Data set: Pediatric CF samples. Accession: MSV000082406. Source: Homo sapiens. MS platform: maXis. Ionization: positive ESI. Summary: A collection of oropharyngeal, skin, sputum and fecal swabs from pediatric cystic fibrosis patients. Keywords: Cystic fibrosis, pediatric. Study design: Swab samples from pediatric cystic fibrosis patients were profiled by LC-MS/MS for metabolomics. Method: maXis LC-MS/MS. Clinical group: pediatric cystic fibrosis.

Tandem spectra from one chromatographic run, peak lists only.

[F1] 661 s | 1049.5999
strong (>30%): 1049.5959
medium (5-30%): 113.0593 222.1353 234.1905 285.2022 287.1846 389.2479 405.2771 421.2347 453.0330 454.0284 455.2679 508.0722 509.0288 509.0867 527.1009 528.0999 555.4238 565.1471 565.1747 583.1794 584.1620 639.2187 640.2552 671.4439 695.2990 696.3189 696.4119 705.3691 741.4545 825.4257 880.4828 904.1347 933.1089 954.3139 1045.7738

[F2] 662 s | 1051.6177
strong (>30%): 1051.6155
medium (5-30%): 453.0240 510.0810 881.5060 1049.5978
weak (<5%): 137.1357 175.1363 191.1009 251.1205 263.1621 291.1845 337.1044 345.3022 349.2595 424.2776 433.2609 454.0257 477.2414 508.3112 509.0845 527.1113 529.1119 550.2782 583.1851 584.8444 585.1764 604.2014 639.2305 648.4563 681.4980 696.2882 780.5588 903.6800 943.1506 956.5655 1049.7128

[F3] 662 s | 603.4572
strong (>30%): 317.1700 319.1846 603.4545
medium (5-30%): 115.0717 117.0894 123.0474 166.1274 175.1312 186.1215 210.1099 227.2001 261.1081 320.1873 321.1882 345.2050 365.1322 380.2458 389.2501 390.2532 397.3808 409.2539 412.3623 446.3600 447.1920 447.2918 458.3040 467.3053 487.3271 496.8257 505.3326 506.3351 563.3727 564.3798 600.0475 601.4604 601.5233

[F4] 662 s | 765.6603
strong (>30%): 283.2610
medium (5-30%): 133.0865 284.2656 307.2629 308.2662 763.5638 765.6594
weak (<5%): 97.1030 177.1101 184.0683 260.2445 285.2667 309.2805 351.2832 565.4213 566.4308 629.4583 697.4714 762.5110 762.5961

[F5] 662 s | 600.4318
strong (>30%): 279.1897 317.1766 319.1851 365.1358 411.3594 412.3609 443.3477 597.4738
medium (5-30%): 151.1078 157.1369 175.1311 186.1235 189.1311 217.1615 243.1686 261.1856 283.2603 297.2786 345.2236 349.2817 350.2118 351.2196 397.3888 398.3844 407.2988 447.2906 466.3086 493.4088 526.3423 540.4109 558.4757 597.5251 598.4329 598.4637 598.4924 600.4271

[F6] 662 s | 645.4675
strong (>30%): 227.1272 643.4478 645.4697
medium (5-30%): 93.0714 127.1103 171.0991 183.1026 230.9924 245.1521 295.2702 298.2125 331.1523 333.1625 336.1860 337.1030 345.1609 361.2031 361.2508 366.1540 371.2435 386.2328 388.2119 389.2243 439.3825 440.3806 454.3149 483.3740 484.3633 501.3062 538.6703 580.4333 621.4000 641.4665 642.4576 642.5587 643.5499

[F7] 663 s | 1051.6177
strong (>30%): 1051.6202
medium (5-30%): 453.0289 1049.6050
weak (<5%): 149.1064 157.1216 163.0813 235.1223 243.1687 310.2204 328.2239 346.2417 407.0200 435.2919 443.3102 454.0193 509.0930 510.0903 528.1083 583.1772 584.1706 650.2271 695.2745 703.5193 771.3721 779.4196 781.4227 792.5834 797.4163 826.4254 827.4307 844.0593 1034.3013 1046.7266 1048.5861 1048.7325 1049.5094

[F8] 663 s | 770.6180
strong (>30%): 767.5977 768.6080 770.6187
medium (5-30%): 131.0633 195.0006 198.1984 261.2510 283.2647 284.2622 285.2743 309.2735 315.2932 339.2222 531.2462 590.5378 766.5840 766.6638 767.5057
weak (<5%): 133.0836 151.1088 207.1337 209.0939 230.9860 233.0684 259.1677 355.2979 364.2617 371.2913 393.3366 425.3224 483.2525 490.4121 663.4919 745.1848 768.5099 768.8472

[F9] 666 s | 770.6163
strong (>30%): 767.5959 770.6139
medium (5-30%): 108.0860 113.0606 121.1017 166.1702 175.1038 177.1146 184.0707 217.1179 233.1090 239.1866 260.2361 261.2360 261.2618 341.2755 389.2823 392.3549 395.3364 450.7758 456.2450 463.3618 475.2195 485.2896 487.3072 499.4195 571.5396 572.5370 668.9738 706.5731 753.8809 766.5959 768.6006
weak (<5%): 139.1136 293.1979 499.3899

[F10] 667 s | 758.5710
strong (>30%): 184.0712 307.2629 323.2618 758.5775
medium (5-30%): 120.0573 135.1184 158.1073 165.0523 185.0717 193.1496 207.1096 213.1222 229.1972 256.1803 263.2353 301.1773 321.2731 337.1024 363.2219 394.3507 399.3888 409.3400 409.3763 441.3110 445.2368 446.2456 490.3591 519.3956 601.3954 643.4136 701.5029 754.6135 755.5939 756.0147 756.5288 756.6039

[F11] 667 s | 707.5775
strong (>30%): 227.2013 365.1364 707.5759
medium (5-30%): 309.2777 311.2917 312.3010 366.1396
weak (<5%): 109.1012 167.1059 175.1536 177.1272 184.0727 184.1037 228.2035 283.1573 310.2797 315.2910 337.1052 347.7902 353.0359 360.2300 365.3607 397.3824 411.3570 473.9839 563.4145 617.4490 636.5723 645.4661 646.4384 646.5275 704.5121 704.5952 704.6345 705.4974 705.5538

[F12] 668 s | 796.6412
strong (>30%): 227.1995 796.6379
medium (5-30%): 99.0462 115.0769 123.1080 167.1039 228.1989 229.2096 230.1589 248.2053 278.2433 283.2639 311.2506 337.0980 353.2091 387.1860 389.2525 441.3495 459.2972 465.3169 554.8701 582.3777 588.5901 597.4236 618.5699 619.6104 629.4517 646.5290 793.5457 794.6304 794.7072
weak (<5%): 95.1281 215.1473 751.4644 752.4054 761.6812

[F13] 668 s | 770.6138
strong (>30%): 767.5941 770.6164
medium (5-30%): 99.0799 164.0090 227.1340 231.2107 233.1573 235.1565 260.2341 260.2873 261.2363 262.2553 283.2557 359.2683 395.0355 405.2619 411.3619 423.3537 485.2845 485.3602 488.3204 505.3437 561.4653 588.5295 589.4101 603.4035 604.4927 627.5431 630.5368 645.4467 699.4922 766.6000 766.6984 768.5442 768.5965 768.9488

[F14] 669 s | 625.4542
strong (>30%): 623.4674
medium (5-30%): 108.0827 115.0726 117.0907 157.1261 175.1320 186.1256 211.0919 214.1399 215.1387 215.1642 273.1684 291.2184 349.2482 353.2482 389.2572 395.3616 396.3584 407.2889 409.2717 409.7680 445.2790 446.2781 447.2896 455.8129 487.3196 489.3897 495.3213 496.8307 505.3302 563.3712 564.3771 592.4706 607.5413 621.4138 622.5018

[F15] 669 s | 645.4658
strong (>30%): 645.4630
medium (5-30%): 149.0930 233.0759 283.2698 333.1649 359.1795 363.2658 389.2154 531.3925 587.4644 608.5588 642.5533 643.4526 643.5230
weak (<5%): 90.9776 112.1186 151.1072 229.1542 245.2249 249.1378 291.1261 297.2475 302.1517 304.1953 319.1853 334.1764 343.2228 359.2466 366.1331 387.2483 391.3380 445.3520 469.9435 510.3976 576.4797 643.6284

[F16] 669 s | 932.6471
strong (>30%): 175.1318 929.1620 929.6652 930.1711 930.6830 931.1398 932.6472
medium (5-30%): 87.0441 99.0856 117.0917 157.1195 159.1361 177.1156 186.1228 215.1423 215.1639 234.1781 264.1917 273.1959 330.7267 331.7279 332.2279 337.0973 389.2461 503.3224 505.3459 563.3743 621.4219 679.4501 735.4935 738.4893 795.5208 853.5920 867.6716 911.6210 920.1709

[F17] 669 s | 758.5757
strong (>30%): 184.0721 307.2644 323.2553 758.5813
medium (5-30%): 109.1024 133.0841 156.9544 159.1126 176.1185 176.1346 185.0816 203.1880 210.1668 215.1649 227.2030 283.2225 287.2743 337.0915 337.1176 351.0130 389.1728 397.3820 417.2452 439.3643 445.2251 453.3518 459.2680 486.4464 501.3445 531.4198 585.4379 594.4763 755.5547 755.6083 756.5250 756.5659

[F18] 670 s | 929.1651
strong (>30%): 115.0760 117.0912 157.1207 175.1319 215.1434 233.1736 244.1639 273.1835 926.6909 927.1884 929.1641
medium (5-30%): 99.0825 159.1368 186.1221 235.1601 291.2158 293.2021 299.7268 302.2080 309.2331 331.2286 357.7725 389.2450 407.2989 425.3093 447.2969 465.3288 505.3346 563.3727 619.3954 621.4263 679.4575 737.5052 795.5415 853.5804 925.6862

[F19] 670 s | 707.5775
strong (>30%): 227.1991 365.1340 707.5782
medium (5-30%): 228.2029 309.2797 310.2808 311.2916 366.1352
weak (<5%): 117.0922 123.0393 124.9982 175.1387 184.0874 228.2511 239.1421 249.1503 273.2533 292.2707 295.2642 312.3034 327.2279 367.1471 371.2386 395.2435 397.2988 438.2822 454.2990 467.3069 502.3112 574.4807 645.4316 704.5013 704.5434 705.4750 705.5250 705.5621

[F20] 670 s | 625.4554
strong (>30%): 175.1316 211.0925 233.1714 389.2491 447.2916 621.4230 623.4607
medium (5-30%): 87.0478 99.0798 115.0732 117.0945 157.1026 157.1243 215.1419 234.1744 244.1572 291.2137 293.1761 302.2033 313.1953 323.2577 331.2150 341.2247 371.2357 390.2587 409.2675 438.7864 445.2762 484.3429 487.3237 503.3114 505.3263 506.3376 563.3765 564.3813 622.5104

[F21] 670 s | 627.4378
strong (>30%): 115.0745 117.0913 233.1723 307.2646 323.2606 331.2112 389.2467 409.2638 447.2961 505.3357 506.3355 563.3752 621.4186 622.4141 624.4583 625.4986
medium (5-30%): 139.0715 157.1202 175.1289 186.1236 228.8177 249.1715 273.1836 291.2128 292.2109 360.2484 380.2444 390.2657 400.2714 438.2860 445.2822 487.3261 496.3349 561.3588 561.4135 563.4276

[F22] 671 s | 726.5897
strong (>30%): 723.5665 726.5944
medium (5-30%): 115.0751 262.2525 284.2698 447.2944 496.3300 679.4591 681.4976 724.5730
weak (<5%): 94.0683 117.0830 125.0993 141.0895 147.0781 191.1826 213.1550 215.1150 241.1658 246.2364 263.2569 280.2593 295.1526 297.2803 333.1997 352.2262 466.3085 495.8222 496.8281 505.3124 546.5076 555.3726 563.3681 593.4457 723.4676 723.9383

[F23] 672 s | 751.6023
strong (>30%): 227.1996 751.6016
medium (5-30%): 228.2029 309.2794 310.2817 311.2898 748.5632 749.5657
weak (<5%): 117.0924 167.1086 177.1156 183.2121 187.1405 195.1388 204.0992 221.1374 222.1537 236.2209 266.2813 309.2434 312.2895 326.2699 338.0817 360.2807 365.1569 411.4206 423.3682 444.2729 503.8380 506.3376 509.3972 609.8969 612.5227 620.8932 747.5856 748.4958

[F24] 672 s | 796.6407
strong (>30%): 227.1988 796.6370
medium (5-30%): 95.0877 110.0714 117.0911 131.0692 177.1116 185.1183 191.1477 226.9496 227.2327 228.2001 231.1506 233.1717 237.1236 281.1276 284.2691 309.2784 311.2796 325.1783 365.1306 366.3094 415.0309 437.2713 485.2988 493.3824 554.3698 629.4675 657.4428 664.3073 679.4680 792.5612 792.7034 793.5995 794.5406 794.6869

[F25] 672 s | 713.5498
strong (>30%): 713.5530
medium (5-30%): 111.0867 139.0782 183.1354 189.1637 193.1253 221.1392 227.1966 228.2018 237.1064 255.0617 292.2265 307.1904 313.1020 323.2543 324.2655 373.1832 385.1096 395.3688 412.3302 427.2431 429.3148 445.3846 455.3690 567.2978 643.4668 645.4428 645.5419 646.4515 657.4395 709.6138 710.5623 710.6371 711.4809 711.5545 711.5906

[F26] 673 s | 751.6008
strong (>30%): 227.2005 751.6028
medium (5-30%): 228.2026 309.2759 310.2808 311.2915 748.5618 749.5728
weak (<5%): 125.1363 129.1045 133.9846 135.0784 149.0952 177.1154 193.1355 196.1504 226.9439 233.1501 239.1396 283.2606 283.2826 289.1867 299.2139 307.2513 312.2967 354.3010 365.1333 375.2684 389.3041 411.3525 446.4204 461.2912 563.4539 747.6294 749.4534 749.6612

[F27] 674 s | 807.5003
strong (>30%): 337.1039 493.3846 494.3890
medium (5-30%): 283.2622 495.3893
weak (<5%): 284.2665 323.2547 338.1093 381.2557 496.3894 747.4849 803.5765

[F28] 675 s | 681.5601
strong (>30%): 365.1349 681.5580
medium (5-30%): 283.2592 337.1004 366.1363 679.5477
weak (<5%): 99.1183 151.1094 193.1106 207.1387 213.1185 221.1181 243.0991 243.1361 261.1501 284.2675 285.2652 338.1082 339.1064 343.2216 361.2351 362.2336 367.1387 399.2061 401.2313 678.4582 678.5434

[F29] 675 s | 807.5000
strong (>30%): 337.1042 493.3835 494.3869
medium (5-30%): 283.2609 381.2579 495.4014
weak (<5%): 307.2619 308.2642 338.1021 382.2762 747.4871 748.5663 803.5229 803.5934 804.6007 805.5773

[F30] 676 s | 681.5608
strong (>30%): 365.1320 681.5615
medium (5-30%): 284.2668 337.1031 338.1064 366.1358 679.5405
weak (<5%): 135.1194 137.0979 163.1458 183.0993 209.1127 233.1479 243.0932 283.2605 285.2698 325.3006 339.1070 343.2251 361.2326 368.1376 399.2123 401.2266 411.3604 475.3782 628.7583 678.4667 678.5304
